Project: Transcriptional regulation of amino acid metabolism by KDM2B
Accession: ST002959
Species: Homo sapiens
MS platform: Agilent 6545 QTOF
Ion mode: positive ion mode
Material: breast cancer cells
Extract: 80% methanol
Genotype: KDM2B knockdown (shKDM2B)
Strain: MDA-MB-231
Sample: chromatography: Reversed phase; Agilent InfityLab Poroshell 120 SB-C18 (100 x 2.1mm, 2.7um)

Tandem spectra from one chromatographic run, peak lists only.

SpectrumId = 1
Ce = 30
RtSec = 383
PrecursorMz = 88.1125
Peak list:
56.0503/466
69.0707/308
70.0657/10000
72.0452/394
72.9988/784

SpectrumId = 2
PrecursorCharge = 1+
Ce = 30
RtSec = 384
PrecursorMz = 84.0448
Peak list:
55.0551/211
56.0503/2058
71.9525/82
84.0455/10000

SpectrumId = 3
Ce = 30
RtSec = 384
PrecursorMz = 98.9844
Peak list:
70.0657/113
71.0499/252
81.0707/92
91.1088/61
98.9846/10000

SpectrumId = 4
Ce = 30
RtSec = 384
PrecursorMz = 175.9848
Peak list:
74.9384/330
84.9604/398
88.0222/10000
114.9561/2651
115.9645/1274
116.9719/1107
117.9801/2040
130.0327/8647
131.0362/522
132.9671/861
143.9595/419
161.0094/690
161.9692/605

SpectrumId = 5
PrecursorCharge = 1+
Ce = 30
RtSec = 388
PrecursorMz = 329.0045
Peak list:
75.0271/358
98.9845/10000
174.9929/947
176.9882/422

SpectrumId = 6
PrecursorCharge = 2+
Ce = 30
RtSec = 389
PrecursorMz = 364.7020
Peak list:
70.0658/5498
71.3011/982
116.0710/10000
117.0738/974
120.0813/1610
152.0573/919
235.6593/714
240.6542/1191
271.1801/916
284.1701/1902
284.6705/712
293.1746/1345
307.1735/1609
316.1747/1364
351.2383/910
364.7060/780
470.3109/1238
541.3505/3445
542.3528/936
613.3425/4734
614.3352/1465
631.3506/2289

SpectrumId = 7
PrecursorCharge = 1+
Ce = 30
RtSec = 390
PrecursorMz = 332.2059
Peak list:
58.0664/476
64.0952/351
88.0763/472
95.0169/586
97.0482/355
98.9846/1279
111.0444/350
117.0738/840
119.0521/413
127.0759/690
135.0834/379
169.0850/804
177.0685/10000
178.0718/377
213.7742/372
287.0815/3884

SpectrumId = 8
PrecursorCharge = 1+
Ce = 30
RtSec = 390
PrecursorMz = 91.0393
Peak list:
59.0308/2317
65.0395/439
70.0662/720
72.0818/10000
73.0461/1562
77.0410/955
91.0395/4895

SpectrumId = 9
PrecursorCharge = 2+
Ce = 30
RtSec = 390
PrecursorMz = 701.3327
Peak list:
101.0718/1802
133.0603/8682
173.0552/2258
186.0878/3071
215.1026/1570
232.1308/4443
253.1635/1580
585.2989/10000
586.3095/2190
698.3794/4353
813.4086/8945
814.4255/3113
870.4371/2360
985.4697/7256
986.4634/2578
1042.4980/2891
1043.4948/2026
1142.5500/5840
1143.5420/2571
1170.5215/8940
1171.5543/4036
1241.6244/1638

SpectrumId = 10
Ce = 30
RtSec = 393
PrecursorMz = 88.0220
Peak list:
56.0502/485
69.0707/836
70.0662/10000
72.9988/1061

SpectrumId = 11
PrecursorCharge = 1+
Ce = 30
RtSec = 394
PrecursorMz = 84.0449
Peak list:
55.0553/207
56.0503/1995
84.0455/10000

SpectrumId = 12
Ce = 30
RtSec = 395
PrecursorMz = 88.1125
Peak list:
56.0502/373
69.0707/302
70.0662/10000
72.0452/357
72.9988/888

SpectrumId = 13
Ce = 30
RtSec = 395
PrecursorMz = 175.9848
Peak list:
74.9385/380
84.9606/463
86.0069/325
88.0222/10000
89.0256/322
114.9572/2471
115.9643/1488
116.9718/1259
117.9801/2219
130.0327/9263
131.0360/568
132.9672/943
133.9749/354
143.9589/497
161.0092/694
161.9690/696

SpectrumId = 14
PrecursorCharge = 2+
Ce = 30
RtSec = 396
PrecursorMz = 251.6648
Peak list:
71.1654/431
84.0813/2869
86.0970/10000
98.9846/1696
101.1085/583
129.1022/7158
130.1058/548
148.0599/759
191.1811/303
192.1021/563
197.1648/548
206.1182/1946
225.1606/303
242.1868/1019
261.1456/748
389.2431/2517
390.2431/545

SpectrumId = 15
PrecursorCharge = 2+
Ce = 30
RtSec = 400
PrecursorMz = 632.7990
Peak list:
88.0394/3406
120.0811/8750
152.0572/2615
166.0872/4023
221.0924/3572
246.0767/4429
263.1017/7090
280.1292/2854
370.6705/3101
429.7095/2629
443.7033/5005
470.7271/2578
471.2312/2622
479.2390/4675
493.2402/2568
514.2745/2603
629.2900/6499
858.3998/3240
886.4121/10000
887.4047/2712
957.4637/4722
985.4599/2878

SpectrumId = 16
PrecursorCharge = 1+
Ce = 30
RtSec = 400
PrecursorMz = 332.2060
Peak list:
58.0660/418
81.0707/423
86.0970/448
88.0763/311
93.0367/313
95.0160/306
97.0056/301
98.9846/737
117.0726/529
140.1441/450
169.0871/569
177.0683/10000
178.0718/314
287.0816/5737
288.0856/428

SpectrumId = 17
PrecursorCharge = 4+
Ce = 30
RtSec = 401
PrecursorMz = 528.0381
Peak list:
184.4970/4937
206.4613/5474
230.1479/6001
268.4561/4885
302.3296/4905
318.6418/5205
363.1846/5664
470.2527/6377
477.3935/5283
479.2589/10000
504.5908/5752
609.8110/5474
759.4150/8623
792.4512/7505
1703.0836/6631
1824.8348/6919

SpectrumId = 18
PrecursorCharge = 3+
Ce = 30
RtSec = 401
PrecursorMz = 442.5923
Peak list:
112.0872/529
157.1334/1343
175.1182/3979
185.1285/797
338.5386/562
370.2309/760
387.1974/556
428.7563/634
442.5972/10000
540.3339/711
562.8107/2363
563.3060/978
576.3375/1788
576.8356/1504
577.3203/941
585.3361/1064
585.8314/1133
586.3313/963
587.3155/580
598.3361/5020
598.8356/3037
599.3361/969

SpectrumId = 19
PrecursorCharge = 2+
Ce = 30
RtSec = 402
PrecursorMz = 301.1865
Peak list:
86.0971/10000
87.1006/329
89.0605/374
133.0851/401
157.1339/833
271.1758/690
288.2010/472
304.1631/692
375.1994/2328
417.2488/1028
488.2817/3994
489.2866/1070

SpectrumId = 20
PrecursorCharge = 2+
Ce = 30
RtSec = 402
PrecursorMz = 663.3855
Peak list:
175.1183/7017
497.8014/666
576.3375/1772
576.8366/1168
585.3414/823
585.8333/664
624.3674/753
624.8723/1147
633.3715/1941
633.8660/1090
642.3705/1871
645.3696/798
645.8751/3718
646.3719/2278
654.3797/10000
654.8723/9502
655.3810/3579
655.8738/755
663.3915/1793
1134.6451/1189
1151.6481/1763
1152.6505/898

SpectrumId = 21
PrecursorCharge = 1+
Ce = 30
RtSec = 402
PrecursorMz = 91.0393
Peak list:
52.9736/501
59.0309/1815
65.0395/1220
70.0662/508
72.0819/10000
73.0461/1026
77.0410/502

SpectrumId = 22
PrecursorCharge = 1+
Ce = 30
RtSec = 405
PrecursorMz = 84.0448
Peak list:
55.0552/304
56.0503/2026
71.9525/83
84.0447/10000

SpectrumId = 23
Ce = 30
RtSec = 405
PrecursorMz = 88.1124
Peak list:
56.0503/392
69.0707/391
70.0657/10000
72.0452/303
72.9987/963

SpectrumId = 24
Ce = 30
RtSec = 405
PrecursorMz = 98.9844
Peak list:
55.0552/106
57.0345/74
69.0342/96
70.0657/108
71.0499/162
81.0700/81
83.0862/69
98.9846/10000

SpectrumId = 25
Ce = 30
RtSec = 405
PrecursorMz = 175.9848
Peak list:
74.9385/319
84.9605/432
88.0222/10000
89.0257/324
114.9572/2294
115.9644/1317
116.9718/1202
117.9801/2198
130.0327/8599
131.0362/554
132.9673/933
143.9589/490
161.0091/719
161.9691/623

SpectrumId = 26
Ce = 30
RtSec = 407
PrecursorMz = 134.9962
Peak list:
53.0394/795
79.0550/1857
84.9605/10000
90.0184/857
91.0552/1515
95.0503/791
102.9708/920
107.0490/4423

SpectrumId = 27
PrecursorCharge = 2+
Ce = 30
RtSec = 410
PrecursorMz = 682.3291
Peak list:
129.1023/10000
130.1058/393
171.1133/431
197.1648/520
242.1518/1067
278.1300/447
327.2384/334
329.1840/355
337.2253/1212
355.2366/1063
508.2118/688
818.3309/403
835.3652/2153
836.3636/607
906.4085/421
922.3820/1554
923.3891/549
991.4136/349
1009.4318/5718
1010.4363/1941
1122.5166/2195
1123.5048/775

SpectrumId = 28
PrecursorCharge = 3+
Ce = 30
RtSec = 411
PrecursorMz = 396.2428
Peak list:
84.0813/2549
86.0970/7627
110.0063/1014
129.1022/10000
131.0284/993
143.1191/2032
155.5191/1022
185.1639/5654
186.1240/1876
199.5735/945
200.1389/1317
213.1589/1249
275.1537/1108
337.6658/1057
402.7310/1093
403.2297/1100
676.3701/8091
677.3495/1854
804.4556/2268
875.4913/3137
876.4749/1385
1112.1268/1260

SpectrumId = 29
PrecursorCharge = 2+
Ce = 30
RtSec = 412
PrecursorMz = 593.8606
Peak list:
86.0970/5190
97.0292/2000
97.7282/1954
129.1025/3796
136.0624/8701
164.0575/1235
177.1916/1068
185.1641/10000
200.1389/2025
213.1590/8760
438.2493/2593
464.8925/1177
487.7795/1548
605.3228/1388
676.3647/5435
677.3662/1743
804.4556/4136
833.1155/1162
875.4913/6313
876.4995/3013
974.5496/5312
975.5593/1923

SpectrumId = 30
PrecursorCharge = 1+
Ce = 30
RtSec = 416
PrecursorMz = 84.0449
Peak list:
55.0553/269
56.0503/1968
71.9525/90
84.0455/10000

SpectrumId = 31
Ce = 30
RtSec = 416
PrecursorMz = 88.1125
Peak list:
56.0503/387
69.0707/350
70.0662/10000
72.0451/405
72.9988/946

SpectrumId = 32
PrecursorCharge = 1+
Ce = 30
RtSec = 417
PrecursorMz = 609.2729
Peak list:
72.0817/4915
104.0535/1207
117.1026/2148
152.0573/593
187.0902/1059
194.0820/362
211.1076/1997
228.1343/10000
229.1382/718
233.0968/619
235.0938/1895
251.1060/652
263.0888/1288
359.1751/1603
364.1384/549

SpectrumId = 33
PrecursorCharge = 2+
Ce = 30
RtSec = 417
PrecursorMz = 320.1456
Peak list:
55.0552/1129
56.0503/981
61.0117/781
72.0818/10000
73.0846/674
74.0608/653
97.0655/918
102.0554/2499
113.0603/544
120.0663/874
195.0757/649
203.1039/1100
211.1077/605
212.1032/1114
225.1125/565
228.1347/1146
243.0802/798
267.1220/562
343.1459/971
354.2164/671
444.2002/584
445.1696/588

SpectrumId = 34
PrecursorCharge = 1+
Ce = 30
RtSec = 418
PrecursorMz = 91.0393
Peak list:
59.0308/2413
65.0395/563
70.0662/604
72.0818/10000
73.0461/1569
77.0410/1092

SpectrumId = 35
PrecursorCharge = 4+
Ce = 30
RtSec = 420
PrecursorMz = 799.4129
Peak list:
235.1180/1909
400.1433/6318
469.2773/1837
483.2735/2854
528.2466/1829
547.7959/2163
604.8143/2297
605.3225/2020
618.3374/3979
660.3541/1772
668.8671/3342
669.3616/2314
703.4251/5054
731.4300/10000
732.4290/4172
799.4152/1804
921.4756/1868
929.9705/1656
930.4818/1654
942.4581/3213
965.5123/2539
1434.6744/1768

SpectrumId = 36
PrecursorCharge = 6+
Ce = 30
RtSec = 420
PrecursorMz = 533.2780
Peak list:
231.1246/6108
256.1782/7065
400.1448/6289
403.2449/5850
420.2702/6104
618.3403/10000
619.3478/5928
641.2714/4841
703.4261/5405
731.4321/5503
732.4275/5273
763.8805/5020
1089.5076/5156
1272.6836/6118
1422.0284/4790
2579.9783/5610
3055.8225/8330

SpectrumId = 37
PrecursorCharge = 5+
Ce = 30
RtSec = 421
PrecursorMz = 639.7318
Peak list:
235.1185/3604
253.0914/1813
400.1444/5244
403.2449/1824
506.9643/1892
507.2892/1957
531.3113/2576
599.2802/2086
600.3251/3318
604.8143/2321
605.3084/1825
606.2983/2096
618.3395/10000
619.3332/2542
668.8691/1858
669.3616/1846
703.4302/4736
717.8347/2430
731.4124/6953
732.4274/3059
816.4024/1830
942.4681/2932

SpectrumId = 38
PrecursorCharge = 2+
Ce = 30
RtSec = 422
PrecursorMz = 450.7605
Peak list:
70.1319/1460
72.0817/10000
84.0813/782
86.0969/9697
129.1022/4912
130.0510/685
147.0772/1271
169.0975/1255
187.1076/2177
199.1810/1302
200.1389/1429
201.1227/720
215.1028/2139
228.1347/1007
275.1713/2059
299.1688/931
314.1844/663
328.1893/637
346.2047/808
410.2391/668
460.2488/2168
573.3414/704

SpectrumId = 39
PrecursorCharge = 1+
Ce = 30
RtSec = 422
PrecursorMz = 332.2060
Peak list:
57.0709/2573
58.0660/8242
59.9099/2991
88.0763/4316
93.0376/5752
95.0169/4900
97.0655/3413
98.9846/10000
117.0738/4543
131.0882/4858
133.0691/3152
140.1441/3489
169.0871/7441
177.0664/8799
185.2242/2620
228.1608/6704
276.7319/2847
287.0819/7505
297.1327/3682

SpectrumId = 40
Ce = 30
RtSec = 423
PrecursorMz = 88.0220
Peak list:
56.0502/380
69.0706/629
70.0662/10000
72.9988/927

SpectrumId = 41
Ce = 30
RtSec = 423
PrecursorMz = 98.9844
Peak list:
50.0435/55
52.0401/55
55.0552/119
56.0503/55
61.9470/59
70.0657/122
71.0499/191
82.0297/76
83.0862/87
98.9846/10000

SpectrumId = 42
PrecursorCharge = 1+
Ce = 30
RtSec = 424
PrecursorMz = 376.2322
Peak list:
57.6727/4321
64.3442/4363
66.7402/4849
71.2777/10000
94.9660/4348
116.4360/4722
131.3205/3833
142.1385/5073
226.1379/4612

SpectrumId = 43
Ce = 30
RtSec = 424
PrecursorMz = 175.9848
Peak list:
74.9383/369
84.9605/505
88.0222/10000
89.0255/326
114.9571/2517
115.9643/1333
116.9717/1155
117.9800/2318
130.0326/8428
131.0365/558
132.9673/945
143.9591/467
161.0091/601
161.9692/526

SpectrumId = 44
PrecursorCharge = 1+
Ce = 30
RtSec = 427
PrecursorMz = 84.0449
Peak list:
55.0552/334
56.0503/2168
67.0552/70
71.9525/80
84.0455/10000

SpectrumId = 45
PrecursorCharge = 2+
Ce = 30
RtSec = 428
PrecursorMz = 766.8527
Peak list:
133.0604/6001
173.0557/2388
186.0879/2732
217.1367/2059
232.1277/3877
401.2250/1337
472.7302/1266
686.2802/1276
716.3462/10000
717.3502/2800
829.4185/3640
830.4305/1412
944.4586/6191
945.4461/2324
1001.4806/2050
1116.5171/3643
1117.5099/2065
1173.5265/2549
1273.5695/3052
1274.5972/1479
1301.5657/3923
1302.5916/2539

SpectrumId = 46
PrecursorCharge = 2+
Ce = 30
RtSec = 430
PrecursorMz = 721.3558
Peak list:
136.0757/6221
177.0865/3108
201.1227/2101
403.2450/1848
440.2224/2181
518.2715/8325
554.2625/9570
554.7653/5098
555.2650/1863
559.2576/1836
562.7748/10000
563.2833/6353
567.7704/3721
568.2610/4846
576.7681/3274
610.7978/1976
619.3188/2537
761.3839/4307
932.4504/1880
972.4456/2316
1124.5620/4954
1152.5215/2179

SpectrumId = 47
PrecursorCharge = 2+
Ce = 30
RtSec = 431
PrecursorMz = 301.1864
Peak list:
69.0707/614
69.6961/1009
70.0662/710
84.0453/1888
86.0969/10000
112.0870/703
129.0661/2537
132.1019/634
157.1333/2313
185.1281/1788
189.1237/1624
197.1278/6753
198.1320/708
211.1188/1340
215.1380/998
228.1445/602
246.1567/3687
271.1758/619
288.2012/2017
359.2387/7163
360.2413/1292
452.2635/713

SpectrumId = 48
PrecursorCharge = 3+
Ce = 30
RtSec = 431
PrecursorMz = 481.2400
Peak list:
121.5295/2559
136.0760/5703
146.1964/2710
155.1188/3096
177.0865/10000
211.1542/3772
246.5863/2678
463.2331/3291
509.9221/2534
518.2686/5791
554.2612/6055
560.1241/2832
562.7738/4192
843.9160/2842
1120.7596/2996

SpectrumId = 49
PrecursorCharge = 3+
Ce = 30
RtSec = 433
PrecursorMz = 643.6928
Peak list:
179.0925/1785
180.0763/1978
186.1240/4905
197.1044/2314
216.1325/1763
225.0964/10000
245.1857/2423
290.1604/3606
302.1651/1840
587.9910/1783
594.3162/1815
638.3398/1913
721.9016/1801
778.9374/1826
779.4119/2224
822.4539/2610
842.9401/2211
843.4510/2595
1049.5009/6030
1050.5098/1990
1293.6964/3997
1294.7122/2383

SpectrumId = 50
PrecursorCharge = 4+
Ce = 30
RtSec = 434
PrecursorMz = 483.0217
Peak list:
173.1287/4617
186.1240/7354
216.1356/5225
225.0990/10000
247.8138/1925
290.1604/3386
320.1685/2778
338.1843/3245
395.2034/3135
403.5831/2296
523.3071/5684
572.7949/5396
581.8062/3716
582.3123/2854
736.3727/3259
766.4703/2094
893.4274/2402
921.4229/3821
1049.5094/6885
1050.5421/4858
1162.6068/2478
1642.8680/2769

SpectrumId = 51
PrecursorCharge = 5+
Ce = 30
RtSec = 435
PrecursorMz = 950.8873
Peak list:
776.3868/3477
787.9006/8423
788.4043/4568
905.4513/7600
906.4341/3702
938.5016/4107
938.6924/3318
938.8834/3737
947.8975/5097
950.8939/6834
1083.5630/3125
1084.0707/5551
1099.8125/10000
1100.0547/4520
1100.2970/3936
1119.5858/4926
1120.5813/3795
1246.0238/3748
1246.6498/3447
1248.6143/3601
1411.2064/3517
1574.8267/5119

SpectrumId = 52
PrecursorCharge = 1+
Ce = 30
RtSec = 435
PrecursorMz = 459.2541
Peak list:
70.0657/417
86.0970/300
89.0605/447
160.0602/10000
183.1497/334
211.1426/370

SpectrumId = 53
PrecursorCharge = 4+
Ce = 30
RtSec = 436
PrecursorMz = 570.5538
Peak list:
186.1240/2532
378.2016/5347
378.7043/4927
392.2025/6597
493.2401/5376
542.7722/4004
599.8094/2300
646.3333/10000
647.3364/2476
783.3895/2247
1254.1145/2137
1719.9395/2109

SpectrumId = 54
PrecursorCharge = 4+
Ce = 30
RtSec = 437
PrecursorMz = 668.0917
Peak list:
186.0878/3323
187.1444/3318
215.1384/3347
261.1455/6860
608.3283/2729
645.6992/4949
646.0261/3064
669.6903/4717
670.0521/3176
702.3657/3914
707.7100/2800
708.0494/4885
740.3879/4897
742.0530/4736
742.3791/5396
742.7245/4885
761.0650/3359
761.4036/5562
766.7319/10000
803.7418/5381
804.0876/4888
804.4121/4749

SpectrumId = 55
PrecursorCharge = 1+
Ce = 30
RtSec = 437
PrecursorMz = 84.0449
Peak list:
55.0552/320
56.0503/1925
56.9656/74
84.0447/10000

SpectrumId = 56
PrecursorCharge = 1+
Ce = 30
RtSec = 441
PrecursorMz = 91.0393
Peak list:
59.0309/3125
65.0395/894
72.0818/10000
73.0462/2920
77.0410/1654

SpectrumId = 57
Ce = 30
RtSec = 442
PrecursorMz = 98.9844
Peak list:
50.0425/61
54.0796/54
55.0552/115
56.0499/61
57.0088/55
58.0295/84
70.0657/107
71.0499/177
81.0707/63
83.0862/81
98.9846/10000

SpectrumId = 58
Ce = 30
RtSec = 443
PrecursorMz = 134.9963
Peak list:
56.0045/516
63.0910/575
79.0550/841
84.9605/10000
95.0503/1415
100.0419/584
102.9708/695
106.0737/1063
107.0490/3670

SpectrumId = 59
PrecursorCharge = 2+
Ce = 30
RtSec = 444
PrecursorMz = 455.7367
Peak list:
70.0661/2350
71.0863/515
72.0614/601
84.0812/7202
101.1085/384
120.0808/2373
129.1022/10000
130.1058/485
166.0872/1176
199.1090/375
223.1078/531
226.1538/3831
231.1513/472
233.0596/449
244.1658/579
259.1439/349
294.1819/1061
391.2318/1449
405.2106/577
503.2177/784
520.2438/1010
521.2356/367

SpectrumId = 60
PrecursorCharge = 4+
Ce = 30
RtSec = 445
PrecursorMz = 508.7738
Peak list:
186.1240/4097
225.0964/10000
290.1604/4492
309.6907/2983
339.1834/2844
427.4626/2424
442.1296/2480
532.9297/2551
567.8089/3198
572.7949/3108
573.3023/3523
581.8062/4500
582.3123/3682
624.3484/2566
638.3552/3303
638.8449/3018
722.3986/3147
731.4135/2590
773.9716/2722
985.4891/2639
1049.5094/6943
1605.6807/2744
